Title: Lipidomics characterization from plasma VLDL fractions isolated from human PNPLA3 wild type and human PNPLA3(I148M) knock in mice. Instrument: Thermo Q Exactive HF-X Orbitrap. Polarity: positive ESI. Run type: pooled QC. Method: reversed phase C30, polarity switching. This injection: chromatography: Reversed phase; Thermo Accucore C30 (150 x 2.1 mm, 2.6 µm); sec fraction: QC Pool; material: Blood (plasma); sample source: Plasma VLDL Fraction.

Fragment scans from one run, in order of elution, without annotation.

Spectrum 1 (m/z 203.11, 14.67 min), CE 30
51.31:73,60.14:66,
62.85:78,65.32:100,
65.34:83,70.89:95,
72.47:84,79.48:83,
102.10:96,107.39:74,
113.50:71,141.14:80,
161.47:80

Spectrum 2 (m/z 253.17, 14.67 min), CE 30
60.56:82,62.84:86,
63.68:67,65.42:74,
68.09:100,80.65:79,
80.67:75,91.07:84,
105.12:85,106.38:87,
118.94:81,131.14:100,
137.05:98,162.41:76,
220.13:88

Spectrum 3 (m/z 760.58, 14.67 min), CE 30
54.96:48,62.39:50,
62.39:45,67.59:46,
67.62:49,70.36:48,
73.50:47,76.72:46,
76.78:57,83.61:51,
102.14:54,117.77:48,
120.61:51,207.11:52,
225.15:100,246.36:57,
300.00:48,301.49:93,
309.79:51,325.91:60,
369.44:54,621.08:49

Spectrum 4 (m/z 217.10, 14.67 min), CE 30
50.45:81,51.80:80,
59.64:96,62.35:85,
62.39:76,62.40:75,
62.41:79,64.92:84,
70.54:75,73.46:87,
82.04:75,87.65:70,
112.46:100,126.70:79,
130.58:83

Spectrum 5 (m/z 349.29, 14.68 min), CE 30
58.42:38,63.37:32,
65.71:31,65.73:27,
65.81:33,65.83:28,
81.26:28,101.34:32,
156.75:36,161.29:30,
175.46:31,193.47:37,
195.29:32,222.58:38,
222.59:100,281.93:31,
284.94:32,301.49:40

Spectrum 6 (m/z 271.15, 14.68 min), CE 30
55.04:35,60.56:30,
65.56:28,65.57:35,
68.14:33,68.35:31,
68.85:28,71.12:42,
71.16:40,71.20:30,
74.13:30,81.44:36,
95.02:39,99.29:36,
101.83:31,104.46:31,
107.60:30,136.77:32,
195.13:34,200.97:31,
224.92:100

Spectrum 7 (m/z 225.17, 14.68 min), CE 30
56.30:20,60.62:21,
62.78:24,67.82:25,
71.10:25,84.99:26,
97.56:23,98.88:23,
103.35:23,111.95:25,
137.09:28,140.06:21,
199.16:25,210.21:23,
222.89:100

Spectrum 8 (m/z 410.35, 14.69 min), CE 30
63.62:26,63.63:26,
63.64:29,66.09:26,
66.12:26,66.14:26,
68.28:26,68.59:26,
68.92:26,72.09:27,
74.91:33,81.72:30,
100.38:31,126.25:28,
133.77:26,183.25:26,
205.66:28,221.92:100,
301.48:37,373.31:26,
393.12:26,406.73:27

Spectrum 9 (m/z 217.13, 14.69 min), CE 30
50.60:73,60.24:83,
60.60:77,60.72:76,
62.99:75,63.01:73,
65.52:91,65.55:82,
65.56:79,68.15:78,
74.22:88,78.87:76,
84.65:96,88.63:100,
96.20:84,101.40:77,
108.77:76,109.00:85,
113.13:82,145.69:78,
160.68:78,216.94:86

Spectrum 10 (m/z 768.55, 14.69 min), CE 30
56.74:43,59.92:40,
65.42:46,81.10:38,
97.31:58,100.53:40,
107.56:49,119.71:46,
138.58:43,155.08:40,
160.64:46,197.77:40,
224.40:74,224.41:100,
330.23:47,424.71:43,
476.45:55,664.02:46,
703.94:48

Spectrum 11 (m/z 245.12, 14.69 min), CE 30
54.01:43,60.50:43,
73.42:43,87.64:48,
90.33:42,105.60:38,
107.62:41,113.46:41,
118.39:39,133.32:41,
135.53:43,146.97:45,
160.67:45,164.33:47,
170.94:43,194.56:45,
223.22:100,223.24:83

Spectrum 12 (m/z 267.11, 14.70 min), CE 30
51.07:41,54.79:38,
60.47:44,60.72:43,
63.63:41,65.50:44,
67.07:45,71.06:43,
86.63:44,90.20:40,
92.51:47,97.38:49,
102.16:40,109.36:49,
135.16:40,143.56:47,
145.49:42,151.35:45,
214.34:47,224.22:100,
224.23:53,233.87:44

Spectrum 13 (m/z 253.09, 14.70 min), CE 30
51.79:40,53.02:34,
58.39:30,62.86:33,
67.47:33,74.11:36,
77.30:32,77.32:41,
79.72:31,84.06:34,
92.61:44,143.78:38,
164.67:34,166.47:34,
174.59:36,225.34:100,
241.96:35

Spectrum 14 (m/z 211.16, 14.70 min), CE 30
50.08:82,68.11:100,
77.27:80,78.00:85,
84.56:74,89.51:75,
91.09:75,100.67:92,
102.09:77,117.16:79,
122.75:91

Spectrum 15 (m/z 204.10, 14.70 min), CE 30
58.68:64,58.75:68,
59.84:59,63.44:69,
63.47:100,65.97:76,
75.14:70,103.92:78,
112.70:79,112.73:79,
117.04:70,119.01:68,
121.18:59,142.69:70,
150.18:68,155.20:62,
158.34:64,160.84:73,
184.00:64

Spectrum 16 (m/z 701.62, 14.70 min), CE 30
52.36:23,62.95:28,
63.04:23,68.38:29,
74.18:23,74.20:25,
87.98:23,98.82:26,
118.53:25,166.16:26,
221.67:100,221.68:52,
229.33:26,293.29:26,
301.48:37,419.07:29,
511.86:27,512.79:25,
612.23:26

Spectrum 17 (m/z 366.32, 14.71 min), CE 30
62.93:17,63.48:20,
65.47:18,65.47:18,
65.54:15,68.08:15,
68.19:18,68.19:16,
68.52:15,68.61:18,
71.06:16,74.12:15,
77.30:17,77.43:19,
88.32:16,88.89:19,
91.06:17,156.19:15,
164.27:17,221.35:100,
236.68:16,301.49:31

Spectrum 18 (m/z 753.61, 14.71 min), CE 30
54.24:29,54.47:29,
56.95:31,58.68:30,
58.76:33,61.02:30,
63.39:30,65.88:31,
68.69:31,69.60:33,
86.70:28,97.46:30,
166.22:29,177.00:30,
194.84:29,220.77:31,
230.66:34,284.23:29,
301.49:100,319.81:33,
451.48:32,627.64:29

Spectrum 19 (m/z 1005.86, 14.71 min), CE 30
71.10:31,84.45:33,
84.58:30,111.10:32,
115.25:32,138.93:37,
167.39:32,242.86:34,
246.08:32,301.49:100,
324.08:29,354.50:32,
380.15:38,385.29:34,
558.18:32,944.86:36

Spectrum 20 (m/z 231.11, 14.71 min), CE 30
56.29:90,57.59:84,
60.61:73,63.27:88,
65.34:78,65.47:89,
67.25:75,72.50:77,
75.68:90,87.32:88,
92.76:81,102.16:80,
115.12:82,166.00:84,
170.28:77,197.57:100,
229.18:78

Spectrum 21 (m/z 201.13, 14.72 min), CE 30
55.21:69,55.56:76,
57.87:72,59.52:66,
61.17:75,63.37:74,
65.94:100,69.17:100,
71.44:72,78.00:70,
112.02:77,114.18:68,
125.61:70,133.54:77,
151.57:85

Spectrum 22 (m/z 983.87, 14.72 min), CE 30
68.12:40,68.17:57,
68.19:39,70.26:38,
73.76:40,84.47:44,
91.02:39,127.14:44,
131.32:37,173.55:35,
181.95:38,224.92:100,
298.46:44,330.63:46,
334.21:39,380.74:43,
407.12:45,466.22:44,
597.24:44,954.24:44

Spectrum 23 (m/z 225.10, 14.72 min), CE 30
53.76:27,59.12:26,
62.88:27,65.38:25,
65.40:28,65.52:25,
71.04:26,74.08:28,
77.10:25,80.70:26,
84.34:25,84.58:27,
113.43:25,116.15:28,
125.44:27,125.87:26,
129.38:26,141.93:30,
191.27:29,222.67:100

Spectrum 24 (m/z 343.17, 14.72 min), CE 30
54.46:50,55.66:58,
58.12:45,61.42:46,
62.76:59,67.32:48,
67.46:53,68.05:56,
73.99:69,81.78:58,
86.66:55,88.46:51,
108.83:46,120.27:49,
194.24:56,199.30:54,
297.70:51,301.48:100,
301.50:91,302.39:50,
309.18:58,330.99:60

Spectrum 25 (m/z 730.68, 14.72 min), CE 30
52.57:19,56.24:19,
62.89:20,65.31:18,
65.45:17,68.13:23,
70.88:19,70.89:20,
84.56:17,110.63:16,
111.67:17,115.87:21,
123.11:18,178.54:18,
221.94:100,225.28:18,
229.00:16,244.19:20,
301.49:32,392.68:20,
595.33:19,681.36:20

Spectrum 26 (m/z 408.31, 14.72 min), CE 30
51.15:28,61.52:29,
61.56:30,63.43:38,
68.75:31,68.81:30,
71.59:32,77.42:31,
81.32:33,93.43:30,
122.61:33,134.88:33,
180.72:35,199.38:32,
208.94:29,221.93:100,
221.94:97,221.95:34,
250.53:36,301.49:63,
365.04:38,368.14:32

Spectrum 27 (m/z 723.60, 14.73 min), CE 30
57.37:26,58.30:29,
62.84:30,65.27:29,
65.51:27,68.10:33,
68.16:31,68.39:33,
71.17:26,88.70:30,
101.59:29,109.87:33,
222.59:100,233.11:29,
253.59:31,301.49:51,
424.82:35,458.73:35

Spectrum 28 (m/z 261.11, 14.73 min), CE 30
50.51:67,62.90:71,
63.03:70,65.36:100,
68.21:89,68.22:85,
81.12:80,112.18:73,
113.47:73,117.82:77,
120.39:77,121.45:81,
127.40:98,151.72:83,
206.42:86,236.60:73,
240.76:81,245.13:70

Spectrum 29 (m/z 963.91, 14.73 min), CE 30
84.41:40,123.24:42,
139.65:33,207.35:36,
224.69:100,312.95:36,
352.47:38,372.82:38,
479.50:37,946.53:39

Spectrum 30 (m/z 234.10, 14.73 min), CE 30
58.25:48,61.70:52,
63.46:67,63.48:58,
65.92:55,65.94:53,
66.01:57,68.50:52,
71.59:53,74.59:52,
93.55:50,101.36:57,
103.12:51,180.14:59,
188.27:60,216.26:53,
224.67:100,227.46:51,
228.45:54

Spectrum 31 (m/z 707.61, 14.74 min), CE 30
53.61:20,54.57:20,
59.57:19,61.82:19,
63.08:19,65.50:19,
74.26:28,74.27:18,
76.86:18,108.61:17,
179.12:19,201.84:20,
221.08:38,221.10:100,
221.39:19,301.48:41,
339.17:26,582.74:20,
655.27:19

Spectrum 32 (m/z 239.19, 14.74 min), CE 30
60.40:33,65.34:31,
68.07:42,79.17:31,
79.24:32,85.38:33,
86.46:33,86.59:31,
109.63:35,112.45:38,
128.74:38,141.33:36,
157.37:31,167.12:37,
223.21:35,225.63:100

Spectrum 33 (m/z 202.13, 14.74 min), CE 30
54.89:88,60.50:90,
60.75:82,63.48:98,
65.44:86,74.01:80,
83.93:86,97.01:95,
102.95:90,105.99:93,
106.81:85,137.45:86,
149.26:98,162.48:100,
172.01:92

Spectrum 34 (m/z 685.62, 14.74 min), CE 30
60.53:27,62.84:25,
62.91:28,62.93:27,
65.45:36,65.51:32,
65.55:36,68.15:27,
68.16:26,74.07:28,
74.09:25,107.62:26,
108.96:28,202.23:27,
221.57:26,222.97:100,
227.85:26,232.93:25,
396.17:30,450.63:31,
543.81:31,555.26:31

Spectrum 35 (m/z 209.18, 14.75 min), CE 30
54.36:84,63.00:82,
63.52:82,65.43:77,
68.08:87,68.09:99,
68.09:96,68.13:96,
71.08:100,74.03:97,
166.38:91,175.38:90

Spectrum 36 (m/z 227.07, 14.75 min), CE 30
50.10:36,51.41:26,
62.50:27,62.84:34,
64.62:27,65.41:27,
68.07:32,70.95:30,
73.96:32,74.81:29,
76.12:28,82.32:28,
90.40:33,102.09:56,
128.81:30,132.16:32,
142.38:32,224.28:100

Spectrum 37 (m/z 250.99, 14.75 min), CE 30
53.47:54,61.04:68,
63.44:66,66.01:69,
68.62:67,68.73:54,
71.62:58,71.63:69,
74.45:59,74.63:54,
81.63:58,101.20:55,
107.52:72,108.50:61,
111.99:60,118.50:63,
120.71:64,149.32:56,
151.04:54,155.54:60,
224.26:56,224.27:100

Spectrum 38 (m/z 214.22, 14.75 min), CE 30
50.89:77,55.28:80,
59.49:67,59.58:87,
62.85:75,65.23:76,
65.40:82,68.08:96,
68.11:100,70.96:77,
93.58:75,93.85:78,
129.65:80,140.02:85,
144.97:78,193.07:79

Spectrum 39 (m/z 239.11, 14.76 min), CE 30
52.05:38,53.26:38,
55.60:39,64.34:40,
65.51:65,66.00:40,
95.21:41,103.17:40,
150.08:43,225.59:100,
225.60:45

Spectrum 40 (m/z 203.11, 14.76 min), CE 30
50.36:78,50.89:76,
62.81:79,63.11:93,
64.77:86,65.31:74,
65.33:73,65.43:77,
71.58:89,102.14:77,
115.25:100,117.01:100,
132.31:88,194.42:97

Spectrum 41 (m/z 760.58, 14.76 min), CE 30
60.47:37,65.01:34,
65.41:44,68.08:41,
68.12:39,77.27:35,
78.04:35,79.38:36,
86.49:33,97.29:35,
123.40:33,141.57:37,
150.32:45,165.93:35,
167.83:41,207.23:33,
224.22:100,263.56:34,
409.17:39,509.42:43,
680.73:34,756.18:36

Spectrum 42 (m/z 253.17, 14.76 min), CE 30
58.21:54,59.82:48,
60.91:42,61.16:45,
62.71:44,62.94:48,
65.37:46,65.41:49,
68.01:72,70.90:71,
77.28:52,160.84:48,
224.92:69,224.93:100

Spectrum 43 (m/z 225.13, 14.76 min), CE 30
53.96:36,61.03:38,
62.33:45,64.18:38,
68.71:44,74.34:39,
76.55:45,88.80:41,
91.50:40,93.55:38,
105.46:38,153.58:42,
202.68:39,224.91:100

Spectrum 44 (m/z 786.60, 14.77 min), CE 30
63.05:45,65.55:61,
68.21:42,68.29:40,
68.30:45,68.30:42,
71.13:50,71.20:44,
71.22:46,77.50:55,
107.84:47,113.62:41,
125.15:45,141.06:44,
159.09:41,216.82:40,
224.55:100,242.75:42,
301.49:75,455.43:46,
525.52:48,591.90:54

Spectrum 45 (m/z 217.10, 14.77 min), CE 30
51.59:80,52.85:83,
65.44:80,68.21:100,
68.35:83,71.95:79,
73.54:77,76.41:75,
88.54:78,100.84:87,
102.10:75,140.09:88,
197.41:79,208.42:73,
212.30:85

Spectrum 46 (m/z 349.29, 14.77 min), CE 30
50.71:40,60.47:37,
60.53:44,62.93:42,
65.41:35,65.47:53,
65.49:35,68.10:35,
68.14:40,68.15:38,
68.17:63,68.19:47,
71.04:38,77.35:33,
84.64:39,115.26:42,
129.38:39,243.72:36,
258.33:35,278.70:34,
301.49:100

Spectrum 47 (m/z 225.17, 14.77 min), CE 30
53.32:51,58.43:52,
62.86:55,62.97:53,
63.01:55,65.48:53,
65.54:51,68.12:58,
68.14:53,68.14:70,
68.24:54,70.95:72,
77.42:79,104.60:56,
105.41:56,114.83:59,
120.65:59,128.49:55,
148.37:58,149.85:55,
177.94:54,225.16:100

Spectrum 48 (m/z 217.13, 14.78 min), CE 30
50.67:67,51.85:63,
53.01:60,62.92:68,
62.92:64,65.29:68,
65.38:73,65.47:58,
68.14:72,68.16:75,
73.07:73,74.08:69,
74.09:100,74.11:72,
74.87:68,88.57:61,
106.45:73,119.55:76,
133.46:71,146.56:73

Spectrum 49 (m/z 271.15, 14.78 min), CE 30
51.81:20,55.88:23,
58.64:20,61.12:20,
62.77:21,65.40:24,
65.41:21,68.06:21,
75.67:21,77.28:21,
109.95:21,123.43:20,
129.13:21,129.58:20,
131.46:19,136.85:22,
137.98:20,140.03:21,
175.00:23,220.03:22,
222.89:100,246.22:22

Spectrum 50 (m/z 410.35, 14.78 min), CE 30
56.60:20,63.51:20,
66.01:21,66.14:20,
68.76:21,71.60:21,
93.56:23,116.76:27,
125.20:20,130.46:19,
150.16:24,193.47:25,
221.91:100,248.94:25,
277.58:23,286.53:21,
294.25:23,301.49:28

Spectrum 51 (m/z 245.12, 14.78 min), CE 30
52.25:75,53.19:67,
53.36:74,56.16:67,
57.91:67,61.56:77,
62.88:67,62.89:84,
62.93:69,65.46:67,
68.12:76,68.13:100,
70.98:77,74.06:79,
80.78:81,81.03:71,
101.19:69,111.82:68,
116.20:78,125.13:76,
159.58:73,196.37:69

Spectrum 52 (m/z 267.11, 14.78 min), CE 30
51.13:26,51.85:29,
53.34:29,57.86:31,
62.90:30,65.47:27,
68.04:35,68.09:34,
68.12:34,70.95:41,
72.25:28,80.00:30,
80.85:31,91.07:36,
119.40:32,146.39:28,
173.30:30,178.65:30,
202.26:37,214.05:33,
223.23:100,251.68:32

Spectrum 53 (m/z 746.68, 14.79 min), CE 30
58.68:50,59.34:52,
64.11:57,74.13:50,
74.66:62,77.94:50,
91.80:54,119.90:52,
122.37:50,131.09:51,
176.29:63,181.93:57,
195.82:53,301.48:100,
301.50:62,309.32:49,
390.48:52,394.91:58,
468.85:50,538.12:56,
691.90:56,730.72:65

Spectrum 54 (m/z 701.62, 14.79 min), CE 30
53.37:30,55.32:39,
55.78:32,62.91:29,
62.92:37,62.95:32,
65.42:31,68.16:35,
68.18:39,71.03:33,
73.77:29,77.37:30,
97.40:29,124.95:29,
126.16:33,153.44:31,
159.96:33,178.43:29,
204.13:31,224.23:100,
301.49:38,679.77:30

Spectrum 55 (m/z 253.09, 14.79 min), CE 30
56.81:62,60.43:75,
61.12:70,77.35:65,
84.51:57,88.55:68,
112.33:65,183.84:59,
225.33:100,225.34:74

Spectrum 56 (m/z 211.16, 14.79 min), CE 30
52.34:81,56.76:75,
76.48:100,79.66:94,
99.98:76,113.24:94,
192.22:86

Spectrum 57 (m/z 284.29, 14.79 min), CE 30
50.66:36,56.08:29,
57.65:30,61.04:42,
61.05:32,66.00:42,
68.72:39,68.73:39,
68.74:47,68.77:37,
71.62:36,74.69:40,
77.97:35,79.34:34,
81.48:31,85.28:38,
97.76:30,148.48:42,
174.60:34,175.76:35,
215.93:35,223.58:100

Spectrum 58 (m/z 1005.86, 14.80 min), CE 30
70.98:23,72.55:22,
80.83:24,87.22:23,
99.55:21,106.09:22,
118.70:21,119.57:22,
127.84:20,133.21:30,
139.34:22,146.01:23,
222.39:100,234.06:23,
365.38:25,492.01:26,
960.54:23,967.83:24

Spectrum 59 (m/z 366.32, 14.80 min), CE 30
65.48:31,65.61:24,
71.05:29,71.20:24,
89.42:24,97.49:25,
119.12:26,127.51:23,
128.55:28,135.11:23,
145.52:27,150.71:24,
158.71:27,162.76:32,
219.43:26,221.67:43,
221.68:100,243.78:24,
278.66:25,301.49:53,
315.72:25,351.04:25

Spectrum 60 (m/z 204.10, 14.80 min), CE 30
50.44:75,51.16:92,
52.94:75,58.40:69,
59.60:69,63.41:83,
65.94:100,77.77:83,
102.69:83,116.02:80,
117.94:78,184.37:92
